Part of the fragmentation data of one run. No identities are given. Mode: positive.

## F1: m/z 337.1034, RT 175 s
m/z        intensité
337.105    999
333.228    64
333.182    71
321.117    96
314.043    85
313.203    107
301.181    91
286.083    60
239.149    94
226.152    85
210.114    158
181.115    76
133.085    213
89.061     217

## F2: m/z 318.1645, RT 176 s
m/z        intensité
318.162    999
298.098    245
285.174    254
275.181    513
270.212    217
196.087    338
178.123    254
177.111    500
170.111    296
150.061    338
134.087    250
133.085    486
107.073    259
89.061     333

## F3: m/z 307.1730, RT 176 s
m/z        intensité
291.203    657
291.138    460
289.167    513
285.081    592
283.175    868
272.153    539
250.024    670
215.117    762
178.114    880
177.113    999
134.087    644
133.085    894
90.055     631

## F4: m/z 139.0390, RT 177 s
m/z        intensité
139.038    999
121.026    565

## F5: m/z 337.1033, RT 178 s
m/z        intensité
335.336    488
327.191    773
297.202    547
293.096    654
267.164    500
255.068    999
239.122    821
217.106    464
207.060    488
194.930    750
194.092    714
188.101    714
111.045    940
89.059     952

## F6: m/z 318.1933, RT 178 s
m/z        intensité
316.202    172
301.173    165
277.205    110
261.050    148
252.194    120
247.134    122
239.152    249
237.130    112
229.133    136
211.244    203
177.110    134
133.086    999
113.071    100
89.063     469

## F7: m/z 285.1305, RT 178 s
m/z        intensité
285.130    999
283.119    83
266.260    61
263.006    49
249.153    66
244.230    80
243.230    77
229.087    38
227.203    93
225.220    64
224.127    69
223.132    57
182.163    74

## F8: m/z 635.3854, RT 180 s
m/z        intensité
635.391    999
596.254    41
591.373    46
327.201    49
309.189    59
265.154    69
221.139    166
219.128    41
195.133    60
178.120    62
177.109    176
175.099    39
133.085    479
91.052     53

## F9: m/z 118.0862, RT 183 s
m/z        intensité
118.087    999
100.033    99

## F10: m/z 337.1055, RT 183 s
m/z        intensité
337.106    999
320.213    106
319.275    71
311.183    193
301.169    94
265.160    87
238.993    85
209.224    85
151.094    106
147.063    108
134.085    78

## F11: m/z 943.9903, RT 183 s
m/z        intensité
943.993    999
644.047    91
604.210    148
603.194    109
578.229    105
465.306    100
441.245    102
402.140    111
365.195    153
345.168    91
294.110    102
276.069    89
155.985    112
97.065     89

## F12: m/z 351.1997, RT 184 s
m/z        intensité
349.151    276
315.197    174
303.140    194
265.167    467
254.143    280
221.145    423
211.091    177
202.013    211
188.104    283
177.110    453
134.086    232
133.087    999
120.077    170
89.060     903

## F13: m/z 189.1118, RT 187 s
m/z        intensité
189.110    999
172.098    170
171.099    265
125.100    357
97.099     112
94.073     201

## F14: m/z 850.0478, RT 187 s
m/z        intensité
850.044    537
809.008    196
808.002    999
675.976    110
592.094    47
571.174    42
563.966    78
451.965    48
431.948    65
373.972    52
325.212    51
319.928    44
299.924    50
248.915    49

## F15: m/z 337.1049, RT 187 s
m/z        intensité
337.103    999
335.182    87
329.187    121
313.210    58
279.168    165
277.131    54
275.196    110
251.153    64
250.088    112
243.115    60
229.052    67
179.103    63
169.198    61
120.083    78

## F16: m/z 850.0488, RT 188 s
m/z        intensité
850.049    434
847.457    53
810.012    50
809.007    157
808.004    999
675.992    117
543.967    43
471.952    50
451.954    62
379.020    47
359.952    58
254.976    80
248.915    71
154.100    42

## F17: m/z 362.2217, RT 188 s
m/z        intensité
353.206    84
327.199    156
275.088    134
269.185    115
222.148    92
221.142    98
195.117    85
177.112    457
133.087    999
131.067    75
117.087    85
109.106    87
103.074    82
89.060     340

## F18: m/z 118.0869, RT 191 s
m/z        intensité
118.088    999
102.090    149

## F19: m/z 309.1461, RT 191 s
m/z        intensité
309.142    758
307.150    379
307.116    71
293.187    77
292.136    149
291.135    999
277.215    62
263.231    91
262.125    68
249.143    85
247.143    78
181.046    104
95.052     140
89.057     127

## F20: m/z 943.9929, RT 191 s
m/z        intensité
943.990    999
941.991    91
805.444    103
585.796    88
458.162    89
453.115    86
402.209    86
353.194    115
291.940    115
253.181    126
243.161    98
177.124    91
171.125    190
95.040     93

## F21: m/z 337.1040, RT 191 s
m/z        intensité
337.105    999
335.164    87
295.019    84
277.142    84
257.153    63
253.995    80
245.137    60
237.135    68
223.850    119
219.099    102
191.108    77
182.118    99
120.083    104
99.048     129

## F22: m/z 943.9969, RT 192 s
m/z        intensité
943.994    999
907.262    65
711.401    65
692.128    70
552.198    87
425.064    69
421.107    76
391.039    87
303.134    91
298.193    79
253.146    102
235.149    72
185.114    72
168.064    70

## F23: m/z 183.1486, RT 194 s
m/z        intensité
183.151    999
160.971    138
159.966    888
159.939    120
156.134    445
141.957    226
96.969     167

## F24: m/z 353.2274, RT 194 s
m/z        intensité
353.232    999
351.213    155
351.187    191
335.223    218
334.182    128
325.149    74
268.874    72
250.965    81
246.158    225
239.991    44
237.107    90
185.082    70
172.100    132
89.058     49

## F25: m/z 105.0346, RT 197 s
m/z        intensité
105.034    999
104.072    140

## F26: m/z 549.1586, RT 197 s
m/z        intensité
549.150    999
526.509    145
387.045    159
339.127    138
337.110    816
301.097    150
289.155    157
227.115    154
221.087    154
201.057    157
177.108    222
151.990    164
115.959    348
89.061     154

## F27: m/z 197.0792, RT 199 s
m/z        intensité
197.080    999
174.973    192
156.947    78
154.968    195
151.075    168

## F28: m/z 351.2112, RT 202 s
m/z        intensité
349.198    707
349.165    999
333.205    641
331.175    566
302.166    622
293.134    688
225.112    688
215.173    603
203.945    641
189.052    500
176.106    519
169.096    519
166.121    717
115.037    528

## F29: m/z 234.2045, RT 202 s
m/z        intensité
234.208    999
219.051    186
217.119    74
208.935    81
186.181    156
173.090    107
121.082    181

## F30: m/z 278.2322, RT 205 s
m/z        intensité
278.234    999
261.147    132
234.137    115
233.132    135
227.129    163
225.089    196
205.082    132
186.185    51
172.896    58
171.870    81
166.086    254
137.096    132
128.076    176
126.134    264

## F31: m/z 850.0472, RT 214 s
m/z        intensité
850.048    610
810.016    54
809.012    246
808.010    999
803.242    61
677.004    55
675.975    180
471.951    53
460.278    62
451.956    67
211.129    66
186.123    61
153.071    54
105.072    100

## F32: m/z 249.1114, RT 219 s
m/z        intensité
249.108    999
245.036    46
219.104    80
207.099    137
204.137    95

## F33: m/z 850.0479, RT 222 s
m/z        intensité
850.055    300
810.018    79
809.004    231
808.004    999
675.987    78
655.980    43
583.973    52
543.959    73
299.925    38
253.122    41
190.075    42
177.127    39
107.081    48
97.065     40

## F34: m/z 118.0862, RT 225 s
m/z        intensité
118.128    66
118.085    999
117.098    174

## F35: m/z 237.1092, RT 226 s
m/z        intensité
237.107    999
123.115    85
96.309     30

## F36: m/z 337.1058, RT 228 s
m/z        intensité
337.108    999
335.246    121
335.189    133
319.216    60
305.136    82
301.180    57
279.043    61
255.183    26
213.152    91
212.153    64
191.136    61
165.091    127
163.144    93
111.078    107

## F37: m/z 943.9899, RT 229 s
m/z        intensité
943.992    999
637.211    94
461.161    99
461.136    96
444.266    131
307.095    107
249.102    105
236.146    105
191.115    93
175.125    96
169.075    148
157.109    94
147.083    94
108.054    94

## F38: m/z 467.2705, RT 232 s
m/z        intensité
467.272    999
465.251    391
449.283    218
449.182    198
413.121    131
349.192    117
342.232    128
279.207    151
268.158    126
267.124    176
263.138    145
243.081    193
133.089    198
116.047    126

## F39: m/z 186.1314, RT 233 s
m/z        intensité
186.134    461
181.134    190
164.118    318
163.116    999
144.944    128
143.081    223
139.074    70
127.092    337
125.097    311

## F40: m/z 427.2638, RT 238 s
m/z        intensité
425.312    736
425.181    631
417.718    657
325.168    881
313.160    644
311.086    671
310.089    736
264.042    881
228.147    868
209.148    762
173.142    671
141.091    999
123.045    723
97.063     736

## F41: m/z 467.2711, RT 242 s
m/z        intensité
467.264    999
465.267    513
465.179    243
449.257    347
409.226    274
251.143    382
251.121    410
193.119    220
185.040    279
180.103    216
175.071    243
140.081    292
102.061    351
95.086     220

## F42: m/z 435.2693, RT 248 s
m/z        intensité
433.223    999
433.167    536
433.125    407
417.263    481
396.990    407
373.218    444
342.053    453
319.154    573
267.162    601
260.091    463
193.081    675
193.051    601
191.128    509
183.114    564

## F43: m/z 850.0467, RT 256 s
m/z        intensité
850.049    194
808.999    129
808.003    999
676.986    54
675.978    164
583.965    66
451.971    45
323.197    45
320.923    47
319.931    43
241.125    43
216.960    46
181.090    49
95.055     69

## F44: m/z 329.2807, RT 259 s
m/z        intensité
315.194    149
311.297    87
271.062    131
253.131    80
226.212    999
185.029    184
173.056    135
165.077    103
163.149    122
135.116    96

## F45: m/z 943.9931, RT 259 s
m/z        intensité
943.994    999
525.299    113
497.293    108
452.326    122
374.221    122
359.222    156
299.165    125
293.145    130
261.190    118
230.115    153
209.111    146
207.063    117
193.092    122
163.119    125

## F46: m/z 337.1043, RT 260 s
m/z        intensité
337.107    999
335.219    47
335.178    44
335.125    52
331.215    82
313.214    58
295.096    111
277.196    80
233.127    64
223.128    87
172.140    79
156.074    82
153.089    82
99.045     105

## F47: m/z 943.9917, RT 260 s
m/z        intensité
943.990    999
581.199    134
447.250    101
343.188    115
261.167    184
203.108    139
203.065    105
192.072    120
191.070    110
183.124    112
180.093    115
167.069    117
158.102    105
94.073     113

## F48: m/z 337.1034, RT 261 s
m/z        intensité
335.252    396
335.228    583
335.150    356
313.181    297
306.104    702
290.243    326
281.173    316
277.114    603
260.209    712
259.171    574
188.083    643
176.080    999
127.139    574
111.046    534

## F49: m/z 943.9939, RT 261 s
m/z        intensité
944.000    999
940.497    58
575.358    68
530.114    85
517.330    58
474.313    92
429.254    84
396.155    55
314.202    66
295.089    63
287.167    67
210.080    54
195.119    62
189.128    109

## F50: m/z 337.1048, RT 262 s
m/z        intensité
337.100    999
330.222    116
329.193    60
321.205    156
309.166    104
293.052    76
283.115    84
234.048    96
230.148    82
227.125    100
210.075    140
131.084    98
125.057    106
82.027     138

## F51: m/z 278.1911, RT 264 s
m/z        intensité
261.210    423
254.831    589
218.089    576
205.092    858
202.080    999
149.026    832
125.064    743
105.070    730
95.085     410
93.071     986
91.055     615

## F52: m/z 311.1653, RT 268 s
m/z        intensité
311.162    999
305.124    82
296.259    131
293.173    124
271.258    168
269.244    105
195.161    33
175.105    100
159.062    112
137.132    70

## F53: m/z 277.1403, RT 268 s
m/z        intensité
277.144    999
259.169    71
258.216    67
244.278    107
236.942    67
235.096    47
233.136    91
229.982    71
219.058    91
201.047    122
80.944     79

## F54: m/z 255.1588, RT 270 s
m/z        intensité
255.161    999
237.218    288
237.144    122
220.218    124
219.208    112
207.177    135
196.214    111
196.102    107
195.135    252
195.069    135
185.151    149
163.145    95
143.109    105
125.095    95

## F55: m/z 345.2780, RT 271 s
m/z        intensité
345.277    522
343.302    32
328.175    50
295.229    44
251.230    57
241.231    29
240.232    91
230.187    45
227.215    85
227.187    41
226.215    999
163.076    42
139.103    43
90.976     41

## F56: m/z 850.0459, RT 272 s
m/z        intensité
850.056    571
809.012    304
808.950    66
808.001    999
694.750    57
675.990    86
655.967    71
635.993    58
543.974    65
431.949    58
389.256    50
248.916    120
247.903    52
153.984    50

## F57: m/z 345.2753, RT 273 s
m/z        intensité
345.271    632
343.290    268
307.201    310
241.239    223
240.247    198
240.228    239
226.219    999
167.086    206

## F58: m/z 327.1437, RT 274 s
m/z        intensité
327.144    999
325.273    140
325.103    158
307.232    106
285.287    274
281.186    122
277.130    220
275.195    111
267.144    106
257.190    104
251.199    124
181.168    205
141.090    155
95.084     228

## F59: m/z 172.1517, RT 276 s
m/z        intensité
172.151    577
168.145    200
161.134    133
156.138    348
154.121    271
149.943    123
142.125    999
141.105    228
129.106    146
128.106    538
114.091    182
94.056     220
84.964     179

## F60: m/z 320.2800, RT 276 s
m/z        intensité
320.282    999
317.813    67
300.252    152
245.141    212
231.101    89
203.036    193
165.129    149
111.127    67

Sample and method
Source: Homo sapiens
Acquired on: maXis
Preparation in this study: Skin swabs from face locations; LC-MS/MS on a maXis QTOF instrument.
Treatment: Colgate facial cleanser
Material: facial skin swab
Time: day 14, 0 hours after use
Project: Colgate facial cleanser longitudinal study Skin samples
